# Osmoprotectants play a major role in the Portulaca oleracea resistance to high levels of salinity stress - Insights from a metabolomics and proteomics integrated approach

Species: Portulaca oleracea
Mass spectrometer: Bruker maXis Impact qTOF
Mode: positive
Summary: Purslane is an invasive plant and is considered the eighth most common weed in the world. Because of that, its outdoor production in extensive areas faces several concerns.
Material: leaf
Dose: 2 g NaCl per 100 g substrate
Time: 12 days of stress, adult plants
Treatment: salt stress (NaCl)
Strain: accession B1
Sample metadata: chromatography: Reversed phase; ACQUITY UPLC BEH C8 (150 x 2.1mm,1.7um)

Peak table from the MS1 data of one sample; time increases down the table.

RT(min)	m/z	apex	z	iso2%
2.26	470.331	1.0e3	-	-
2.26	809.576	8.1e2	-	-
2.27	453.785	1.0e3	-	-
2.27	836.554	1.0e3	1	-
2.27	345.135	9.2e2	-	-
2.27	604.835	8.0e2	-	-
2.27	751.602	7.6e2	-	-
2.27	440.870	7.5e2	-	-
2.27	345.143	9.6e2	-	-
2.28	495.832	9.6e2	-	-
2.29	1029.575	7.8e2	-	-
2.29	797.578	7.8e2	-	-
2.30	372.883	8.8e2	-	-
2.31	567.420	7.9e2	-	-
2.32	420.319	1.2e3	-	-
2.32	868.120	9.1e2	-	-
2.32	295.920	8.8e2	-	-
2.32	591.418	1.3e3	1	-
2.32	429.315	1.1e3	-	-
2.32	839.099	9.6e2	-	-
2.33	533.412	9.5e2	-	-
2.33	780.556	8.5e2	-	-
2.33	778.230	7.8e2	-	-
2.34	836.535	1.5e3	-	-
2.34	476.365	1.5e3	-	-
2.34	299.873	1.2e3	-	-
2.34	600.453	9.6e2	-	-
2.34	477.368	9.0e2	-	-
2.36	324.152	9.1e2	-	-
2.36	897.140	8.4e2	-	-
2.36	751.533	7.8e2	-	-
2.36	512.416	7.2e2	-	-
2.37	460.363	1.0e3	-	-
2.37	623.030	7.7e2	-	-
2.37	353.265	7.2e2	-	-
2.37	720.189	1.0e3	-	-
2.37	739.535	1.0e3	-	-
2.37	371.227	9.1e2	-	-
2.37	436.277	8.3e2	-	-
2.38	879.495	9.5e2	-	-
